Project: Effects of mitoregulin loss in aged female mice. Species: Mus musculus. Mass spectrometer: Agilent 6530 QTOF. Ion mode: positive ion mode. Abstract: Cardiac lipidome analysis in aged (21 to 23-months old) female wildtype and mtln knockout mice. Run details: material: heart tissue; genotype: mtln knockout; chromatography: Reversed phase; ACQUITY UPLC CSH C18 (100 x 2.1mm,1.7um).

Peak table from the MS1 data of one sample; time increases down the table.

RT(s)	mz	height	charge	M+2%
76	476.269	7.2e3	1	-
76	367.105	5.3e3	1	-
76	490.303	5.2e3	-	-
76	758.481	2.3e3	-	-
76	531.342	2.0e3	-	-
76	250.119	1.7e4	-	-
76	1309.788	6.1e3	1	33
76	483.251	6.0e3	-	-
76	332.873	5.9e3	3	-
76	251.126	2.8e3	-	-
76	374.261	2.8e3	-	-
76	647.422	2.0e3	-	-
77	894.569	8.0e3	1	-
77	1080.713	4.2e3	1	-
77	486.287	3.3e3	-	-
77	681.358	2.1e3	-	-
77	375.255	1.8e3	-	-
78	256.224	3.5e3	-	-
78	663.408	3.5e3	-	-
78	136.084	2.2e3	-	-
78	306.289	1.8e3	-	-
78	797.507	1.6e4	-	-
78	459.251	1.3e4	-	-
78	288.290	9.8e3	1	-
79	796.989	1.6e4	1	-
79	532.323	1.5e4	-	-
80	531.663	1.5e4	3	-
80	661.388	3.2e3	-	-
80	398.999	2.4e3	-	-
80	819.003	2.2e3	2	-
81	774.977	2.2e3	2	-
81	300.130	1.9e3	-	-
81	409.343	5.0e3	1	-
81	750.527	4.8e3	1	-
81	250.848	2.2e3	-	-
82	1448.923	1.3e4	1	44
82	441.299	3.6e3	-	-
82	930.545	3.0e3	1	59
83	446.279	2.1e4	-	-
83	468.973	1.8e4	3	-
83	352.238	3.0e3	-	-
83	363.746	2.9e3	-	-
83	354.258	2.2e3	-	-
83	402.230	2.2e3	-	-
83	860.460	2.2e3	-	-
83	385.202	2.1e3	-	-
83	899.513	1.8e3	-	-
83	702.955	1.8e4	2	-
83	363.243	1.5e4	-	-
83	429.228	1.1e4	-	-
83	447.260	6.9e3	-	-
83	465.778	5.6e3	2	-
83	532.667	3.1e3	-	-
83	458.247	2.4e3	-	-
83	619.390	1.8e3	-	-
84	647.369	1.5e4	1	39
84	262.841	6.0e3	3	-
84	743.459	4.0e3	-	-
84	830.529	3.8e3	-	-
84	133.077	3.7e3	-	-
84	486.344	3.5e3	-	-
84	744.466	3.4e3	-	-
84	263.173	3.2e3	-	-
84	331.216	3.1e3	-	-
84	351.980	3.0e3	-	-
84	530.333	2.8e3	-	-
84	541.858	2.6e3	-	-
84	421.224	2.5e3	-	-
84	557.860	2.5e3	-	-
84	443.209	1.9e3	-	-
85	362.989	1.5e4	2	-
85	371.743	1.3e4	2	-
85	742.476	6.5e3	-	-
85	462.278	5.2e3	-	-
85	353.755	4.9e3	-	-
85	324.190	3.4e3	-	-
85	263.507	2.9e3	-	-
85	785.488	2.0e3	-	-
85	832.528	2.0e3	-	-
85	372.741	6.4e3	2	-
85	457.289	3.4e3	-	-
85	469.978	3.3e3	-	-
85	612.884	2.9e3	-	-
85	888.456	1.9e3	-	-
86	245.111	1.4e4	-	-
86	544.329	4.9e3	1	-
86	414.320	3.9e3	-	-
86	246.118	2.3e3	-	-
86	831.532	2.2e3	-	-
86	356.342	1.8e3	-	-
87	438.197	2.7e4	1	-
87	474.264	2.1e4	-	-
87	632.879	1.6e4	2	-
87	534.834	3.4e3	2	-
87	558.355	3.4e3	-	-
87	784.484	2.6e3	-	-
87	527.851	2.4e3	-	-
87	422.255	2.2e3	3	-
88	755.469	2.7e4	1	13
88	457.224	6.6e3	-	-
88	574.370	4.4e3	2	-
88	911.567	4.0e3	-	-
88	676.425	2.3e3	-	-
88	546.275	2.6e4	-	-
88	378.240	8.6e3	2	-
88	478.223	3.6e3	-	-
88	529.253	2.4e3	-	-
88	470.312	1.9e3	-	-
89	403.271	9.4e3	3	-
89	616.349	3.3e3	1	-
90	475.279	1.2e4	-	-
90	298.201	1.1e4	1	-
90	1207.793	3.1e3	1	-
90	600.263	3.1e3	-	-
90	444.257	2.9e3	-	-
90	582.885	2.7e3	-	-
90	497.798	1.5e4	-	-
90	423.358	1.1e4	1	-
90	475.615	4.9e3	3	-
90	536.326	3.0e3	-	-
90	596.404	2.1e3	-	-
91	994.584	1.4e4	1	-
91	445.333	3.3e3	-	-
92	812.423	1.1e4	1	16
92	910.564	6.6e3	-	-
92	582.385	4.3e3	2	-
92	528.309	2.9e3	-	-
92	265.080	2.3e3	-	-
93	456.290	6.6e3	-	-
93	458.229	4.8e3	-	-
93	743.445	2.1e3	-	-
94	882.064	4.0e3	-	-
95	455.787	1.1e4	-	-
95	440.335	5.7e3	-	-
95	589.047	3.0e3	-	-
95	339.153	2.7e3	-	-
95	602.721	2.1e3	3	-
95	588.045	9.6e3	3	-
95	542.334	3.1e3	-	-
96	590.380	4.1e3	2	-
96	283.174	3.4e3	-	-
96	573.370	2.8e3	3	-
96	313.083	2.8e3	-	-
96	121.051	2.8e3	-	-
97	266.150	1.1e4	1	-
97	441.292	4.9e3	-	-
97	803.996	4.4e3	1	-
98	712.416	1.9e4	2	-
98	713.922	2.5e3	-	-
98	445.041	1.9e3	-	-
98	536.331	4.3e3	3	-
99	607.369	7.0e3	2	-
99	592.717	4.6e3	3	-
99	804.499	4.3e3	2	-
99	727.436	2.5e3	-	-
100	454.970	7.9e3	-	-
100	589.378	6.6e3	2	-
100	441.537	4.0e3	-	-
100	394.519	3.5e3	-	-
100	788.029	2.6e3	-	-
100	385.202	2.5e3	-	-
100	473.281	2.1e3	-	-
100	300.325	1.8e3	-	-
100	407.184	1.8e3	-	-
100	457.271	4.3e3	-	-
100	881.563	3.7e3	-	-
100	458.251	2.5e3	-	-
100	405.912	2.0e3	-	-
100	368.310	2.0e3	-	-
100	381.209	2.0e3	-	-
100	479.307	1.8e3	-	-
102	1279.777	2.2e4	1	31
102	294.207	1.2e4	1	-
102	485.339	4.2e3	-	-
102	364.284	3.4e3	-	-
102	251.128	3.2e3	-	-
102	378.298	2.4e3	-	-
103	414.227	1.6e4	-	-
103	446.310	1.5e4	-	-
103	460.353	8.9e3	-	-
103	455.303	7.8e3	-	-
103	470.302	3.6e3	1	-
103	320.702	2.1e3	-	-
103	381.206	2.0e3	-	-
103	459.356	2.3e4	-	-
103	682.450	8.4e3	2	-
103	525.690	8.3e3	3	-
103	503.114	4.5e3	1	-
103	502.985	2.2e3	-	-
103	650.296	1.8e3	-	-
103	864.408	1.8e3	1	-
104	452.320	7.7e3	1	-
104	524.479	7.6e3	1	-
104	200.201	7.2e3	-	-
104	538.494	6.8e3	1	-
104	536.320	4.7e3	-	-
104	399.257	4.3e3	-	-
104	447.327	2.5e3	-	-
104	506.276	2.2e3	-	-
104	443.372	2.0e3	-	-
104	449.260	1.9e3	-	-
105	520.283	1.5e4	1	40
105	534.297	6.1e3	1	-
105	478.236	2.5e3	1	-
105	422.327	1.7e4	-	-
105	591.852	2.6e3	2	-
106	531.662	1.4e4	3	-
106	525.355	9.3e3	-	-
106	532.666	3.0e3	-	-
107	796.989	1.7e4	2	-
107	305.169	1.4e4	1	-
107	809.541	1.1e4	-	-
107	405.527	1.0e4	-	-
107	416.334	1.0e4	1	-
107	748.540	3.0e3	-	-
107	669.437	2.9e3	-	-
107	472.786	2.2e3	-	-
108	704.510	4.6e3	1	-
108	811.042	2.3e3	-	-
109	616.464	7.0e3	-	-
109	541.034	6.6e3	-	-
109	788.519	2.5e3	-	-
110	810.043	1.0e4	2	-
110	660.487	5.4e3	-	-
110	761.404	4.0e3	1	45
110	938.579	3.2e3	1	-
110	445.041	2.1e3	-	-
110	978.454	1.8e3	-	-
110	528.411	9.9e3	1	-
110	572.437	8.0e3	-	-
111	540.699	1.7e4	-	-
111	440.358	1.3e4	1	-
111	484.382	1.2e4	-	-
111	405.275	1.2e4	2	-
111	681.950	1.0e4	-	-
111	296.258	4.0e3	-	-
111	397.328	4.0e3	-	-
111	470.044	3.6e3	-	-
111	291.194	3.1e3	-	-
111	444.789	2.0e3	-	-
112	465.778	1.0e4	2	-
112	626.056	8.9e3	3	-
112	485.375	4.3e3	-	-
112	469.794	3.5e3	-	-
112	291.251	3.2e3	-	-
112	334.731	2.8e3	-	-
112	683.448	2.3e3	-	-
112	569.347	9.0e3	-	-
112	352.307	8.6e3	1	-
112	581.380	7.7e3	-	-
112	930.545	6.3e3	1	48
112	466.777	4.8e3	-	-
112	555.041	4.5e3	-	-
112	384.346	4.3e3	1	-
112	308.280	3.7e3	-	-
112	467.287	2.8e3	-	-
112	406.027	2.6e3	-	-
112	313.143	2.6e3	-	-
112	661.490	2.0e3	-	-
112	398.589	2.0e3	3	-
113	517.859	9.4e3	-	-
113	345.241	8.1e3	3	-
113	335.278	4.3e3	-	-
113	627.059	2.7e3	-	-
114	1069.682	2.1e4	1	52
114	309.183	1.8e4	2	-
114	310.182	7.9e3	2	-
114	939.080	3.5e3	-	-
114	455.638	3.2e3	-	-
114	573.370	2.0e3	-	-
115	357.234	2.2e4	3	-
115	548.309	1.1e4	2	-
115	513.831	6.7e3	1	-
115	626.724	5.7e3	-	-
115	495.342	4.1e3	2	-
115	342.558	3.6e3	3	-
115	888.568	2.2e3	-	-
116	513.337	1.0e4	-	-
116	774.468	6.0e3	2	-
117	516.649	5.1e3	3	-
117	544.341	1.4e4	1	-
117	482.325	1.8e3	-	-
118	596.336	3.4e3	-	-
118	564.369	2.5e3	-	-
118	423.326	2.2e3	-	-
118	419.185	1.9e3	-	-
119	1038.647	7.7e3	1	23
119	557.360	3.3e3	2	-
119	416.533	2.2e3	-	-
119	263.129	1.9e3	-	-
120	519.828	2.4e4	1	-
120	542.333	2.9e3	1	-
120	422.777	2.4e3	-	-
120	660.476	2.1e3	-	-
120	279.159	1.9e4	1	-
120	472.342	1.4e4	1	9
120	149.023	1.1e4	-	-
120	442.348	1.0e4	-	-
120	301.142	1.0e4	-	-
120	564.035	4.6e3	-	-
120	225.132	3.8e3	-	-
120	423.028	2.6e3	-	-
120	676.424	2.5e3	2	-
120	366.276	2.0e3	-	-
120	845.549	1.9e3	-	-
121	433.783	1.3e4	1	-
121	205.084	1.0e4	1	-
121	443.357	3.1e3	-	-
121	485.363	2.3e3	-	-
121	726.456	1.9e3	-	-
122	563.366	7.3e3	-	-
122	844.544	2.7e3	2	-
122	554.291	2.4e3	-	-
122	114.091	1.8e3	-	-
122	866.557	2.1e4	1	10
122	579.045	1.1e4	-	-
122	398.771	2.3e3	-	-
122	302.147	2.0e3	-	-
122	753.972	1.8e3	-	-
123	597.376	9.5e3	-	-
123	151.096	7.0e3	-	-
123	669.430	2.1e3	-	-
124	579.379	4.2e3	-	-
124	434.536	3.3e3	-	-
124	308.289	2.3e3	-	-
124	397.307	2.1e3	-	-
124	889.072	2.0e3	-	-
125	578.710	2.6e4	-	-
125	867.059	2.2e4	2	-
125	554.706	4.6e3	-	-
125	531.321	4.4e3	-	-
125	300.288	3.6e3	-	-
125	456.796	2.5e3	2	-
125	386.326	5.3e3	1	-
125	369.200	3.6e3	-	-
125	533.321	1.8e3	-	-
126	448.342	2.6e4	1	6
126	434.034	1.3e4	-	-
126	563.701	7.0e3	-	-
126	854.005	6.7e3	2	-
127	569.674	7.4e3	3	-
127	319.185	2.4e3	-	-
127	806.582	2.3e3	1	-
127	412.308	2.0e3	-	-
128	497.664	8.4e3	3	-
128	762.557	4.3e3	1	-
128	441.292	2.3e3	-	-
129	639.387	1.0e4	2	-
129	674.504	7.6e3	1	17
129	597.878	6.5e3	-	-
129	718.530	6.2e3	1	13
130	745.991	9.2e3	2	-
130	484.320	4.1e3	-	-
130	630.479	1.1e4	1	8
130	505.807	2.0e3	2	-
131	542.426	1.4e4	1	-
131	472.352	2.4e3	-	-
131	277.175	2.1e3	-	-
131	363.251	2.0e3	-	-
132	586.452	1.2e4	1	-
132	370.327	4.4e3	1	-
132	498.397	1.8e4	1	7
132	340.319	1.8e3	-	-
133	410.347	2.1e4	1	-
133	454.374	2.0e4	1	-
133	349.294	7.1e3	1	-
133	392.313	3.8e3	-	-
133	335.131	1.8e3	-	-
134	224.128	2.3e4	-	-
134	366.321	1.5e4	1	8
134	394.265	3.0e3	-	-
134	393.318	2.6e3	-	-
134	394.322	2.5e3	-	-
135	305.268	6.7e3	1	-
135	322.294	6.2e3	1	-
135	522.793	4.8e3	2	-
135	1044.576	1.9e3	1	56
135	474.356	4.4e3	-	-
135	308.293	2.7e3	-	-
135	456.791	1.8e3	2	-
136	348.287	2.9e3	-	-
137	412.342	4.5e3	1	-
137	546.350	2.9e3	-	-
138	564.299	5.7e3	1	-
140	499.640	2.9e3	3	-
140	471.380	5.5e3	1	-
141	748.956	3.3e3	2	-
141	493.360	3.0e3	-	-
141	631.062	2.0e3	-	-
142	625.314	7.4e3	-	-
142	465.405	4.6e3	-	-
142	675.472	2.0e3	-	-
142	632.413	3.1e3	1	-
142	487.386	2.9e3	1	-
143	346.271	3.3e3	-	-
143	399.263	2.5e3	-	-
143	411.364	2.2e3	-	-
144	631.397	2.6e3	-	-
144	366.329	7.9e3	1	-
144	324.289	6.5e3	1	-
